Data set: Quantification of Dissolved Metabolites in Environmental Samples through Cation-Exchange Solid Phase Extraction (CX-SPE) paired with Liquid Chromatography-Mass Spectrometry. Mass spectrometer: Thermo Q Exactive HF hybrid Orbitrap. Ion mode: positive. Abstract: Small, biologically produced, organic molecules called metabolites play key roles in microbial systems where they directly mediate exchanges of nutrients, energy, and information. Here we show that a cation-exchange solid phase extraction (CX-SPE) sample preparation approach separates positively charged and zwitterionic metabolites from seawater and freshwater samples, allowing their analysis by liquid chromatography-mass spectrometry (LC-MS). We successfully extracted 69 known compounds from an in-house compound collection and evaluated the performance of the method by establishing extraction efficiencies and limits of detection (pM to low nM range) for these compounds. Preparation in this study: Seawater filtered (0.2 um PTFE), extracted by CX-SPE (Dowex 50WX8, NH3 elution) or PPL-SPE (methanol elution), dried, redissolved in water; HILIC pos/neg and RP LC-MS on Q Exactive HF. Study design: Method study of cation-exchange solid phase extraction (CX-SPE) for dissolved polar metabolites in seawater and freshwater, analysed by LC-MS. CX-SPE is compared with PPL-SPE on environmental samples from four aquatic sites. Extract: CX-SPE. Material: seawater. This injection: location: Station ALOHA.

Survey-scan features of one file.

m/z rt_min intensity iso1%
362.232 1.54 8.0e4 -
255.159 1.54 7.7e4 -
340.155 1.54 7.1e4 -
253.180 1.54 7.1e4 -
338.233 1.54 6.3e4 -
344.150 1.54 5.7e4 -
383.198 1.54 5.6e4 -
307.134 1.54 5.4e4 -
297.112 1.55 1.2e5 -
279.102 1.55 8.9e4 -
325.144 1.55 7.7e4 -
322.165 1.55 7.6e4 -
299.164 1.55 7.5e4 -
331.100 1.55 6.8e4 -
375.227 1.55 6.2e4 -
375.191 1.55 6.1e4 -
293.175 1.55 5.5e4 -
334.201 1.57 1.6e5 -
284.222 1.57 1.6e5 -
608.103 1.57 1.5e5 -
313.155 1.57 1.5e5 -
336.181 1.57 1.5e5 -
289.180 1.57 1.3e5 -
273.112 1.57 1.3e5 -
309.112 1.57 1.2e5 -
356.187 1.57 1.1e5 -
291.159 1.57 1.1e5 -
319.191 1.57 1.1e5 -
317.175 1.57 9.3e4 -
243.149 1.57 8.6e4 -
360.217 1.57 8.4e4 -
296.128 1.57 7.8e4 -
249.185 1.57 7.2e4 -
315.196 1.57 6.4e4 -
312.124 1.57 6.2e4 -
291.123 1.57 6.2e4 -
367.269 1.57 5.8e4 -
272.186 1.57 5.7e4 -
333.217 1.57 5.6e4 -
362.106 1.57 5.4e4 -
276.160 1.58 1.6e5 -
301.143 1.58 1.5e5 -
243.138 1.58 1.5e5 -
332.186 1.58 1.4e5 -
318.207 1.58 1.4e5 -
261.185 1.58 1.4e5 -
213.094 1.58 1.3e5 -
324.238 1.58 1.2e5 -
277.180 1.58 1.2e5 -
263.128 1.58 1.2e5 -
365.207 1.58 1.2e5 -
346.201 1.58 1.2e5 -
316.154 1.58 1.1e5 -
336.217 1.58 1.1e5 -
221.154 1.58 1.0e5 -
334.165 1.58 1.0e5 -
347.196 1.58 9.9e4 -
265.180 1.58 9.6e4 -
284.166 1.58 9.5e4 -
322.238 1.58 9.4e4 -
320.222 1.58 9.3e4 -
360.181 1.58 9.1e4 -
291.196 1.58 8.9e4 -
285.112 1.58 8.8e4 -
281.175 1.58 8.7e4 -
320.149 1.58 8.4e4 -
361.212 1.58 8.4e4 -
319.202 1.58 8.4e4 -
277.155 1.58 8.3e4 -
332.222 1.58 8.2e4 -
293.120 1.58 8.1e4 -
346.165 1.58 8.0e4 -
273.185 1.58 7.7e4 -
295.097 1.58 7.7e4 -
343.154 1.58 7.7e4 -
303.196 1.58 7.3e4 -
276.102 1.58 7.0e4 -
259.096 1.58 7.0e4 -
282.120 1.58 6.8e4 -
378.228 1.58 6.6e4 -
405.200 1.58 5.9e4 -
332.149 1.58 5.8e4 -
271.169 1.58 4.8e4 -
292.191 1.60 1.7e5 -
229.122 1.60 1.6e5 -
330.207 1.60 1.5e5 -
328.155 1.60 1.2e5 -
344.186 1.60 1.2e5 -
231.139 1.60 1.2e5 -
315.159 1.60 1.1e5 -
330.170 1.60 1.1e5 -
255.138 1.60 9.8e4 -
362.196 1.60 9.7e4 -
256.137 1.60 9.6e4 -
286.144 1.60 9.4e4 -
319.155 1.60 9.4e4 -
302.139 1.60 9.3e4 -
352.212 1.60 9.2e4 -
208.155 1.60 9.2e4 -
350.196 1.60 9.0e4 -
369.184 1.60 9.0e4 -
245.154 1.60 8.9e4 -
348.126 1.60 8.6e4 -
235.170 1.60 8.3e4 -
291.206 1.60 8.1e4 -
131.107 1.60 7.8e4 -
284.128 1.60 7.0e4 -
292.225 1.60 7.0e4 -
331.202 1.60 7.0e4 -
201.127 1.60 7.0e4 -
333.181 1.60 6.9e4 -
315.123 1.60 6.5e4 -
321.181 1.60 6.5e4 -
290.211 1.60 6.1e4 -
331.190 1.60 6.0e4 -
308.186 1.61 1.6e5 -
320.186 1.61 1.6e5 -
287.128 1.61 1.6e5 -
262.144 1.61 1.6e5 -
288.159 1.61 1.6e5 -
260.165 1.61 1.5e5 -
306.170 1.61 1.5e5 -
278.212 1.61 1.5e5 -
239.128 1.61 1.4e5 -
304.191 1.61 1.4e5 -
306.206 1.61 1.4e5 -
322.201 1.61 1.4e5 -
263.164 1.61 1.3e5 -
272.128 1.61 1.2e5 -
257.117 1.61 1.2e5 -
304.154 1.61 1.2e5 -
223.112 1.61 1.2e5 -
305.175 1.61 1.1e5 -
249.149 1.61 1.1e5 -
267.102 1.61 1.1e5 -
195.138 1.61 1.0e5 -
209.154 1.61 9.9e4 -
282.113 1.61 9.8e4 -
274.180 1.61 9.6e4 -
324.217 1.61 9.3e4 -
296.186 1.61 9.3e4 -
253.122 1.61 9.2e4 -
241.123 1.61 9.2e4 -
344.095 1.61 8.7e4 -
259.170 1.61 8.1e4 -
354.285 1.61 8.0e4 -
254.212 1.61 8.0e4 -
338.197 1.61 8.0e4 -
251.164 1.61 7.9e4 -
279.159 1.61 7.4e4 -
283.147 1.61 7.4e4 -
312.217 1.61 6.7e4 -
326.233 1.61 6.6e4 -
303.123 1.61 6.6e4 -
266.211 1.61 6.6e4 -
135.102 1.61 6.6e4 -
377.243 1.61 6.5e4 -
305.138 1.61 6.4e4 -
288.123 1.61 6.2e4 -
327.170 1.61 6.1e4 -
372.217 1.61 5.6e4 -
262.180 1.63 1.6e5 -
299.128 1.63 1.4e5 -
261.112 1.63 1.4e5 -
294.170 1.63 1.2e5 -
249.169 1.63 9.9e4 -
284.186 1.63 9.4e4 -
191.164 1.63 9.3e4 -
225.148 1.63 8.9e4 -
105.034 1.63 8.0e4 -
155.047 1.63 8.0e4 -
345.181 1.63 7.7e4 -
207.138 1.63 7.7e4 -
239.164 1.63 7.6e4 -
295.211 1.63 6.9e4 -
226.217 1.63 6.9e4 -
140.011 1.63 6.7e4 -
363.228 1.63 6.2e4 -
245.117 1.64 1.7e5 -
235.133 1.64 1.3e5 -
243.102 1.64 8.5e4 -
123.081 1.64 7.4e4 -
227.107 1.66 1.6e5 -
217.163 1.66 1.4e5 -
215.107 1.66 1.3e5 -
272.165 1.66 1.0e5 -
257.234 1.66 9.8e4 -
228.069 1.66 9.3e4 -
107.086 1.66 8.3e4 -
172.170 1.66 6.2e4 -
192.138 1.67 1.5e5 -
241.086 1.67 1.1e5 -
173.081 1.67 9.0e4 -
230.139 1.67 7.8e4 -
223.133 1.67 7.0e4 -
169.086 1.67 4.9e4 -
224.186 1.69 1.2e5 -
174.113 1.69 1.0e5 -
189.127 1.69 8.6e4 -
234.134 1.69 7.2e4 -
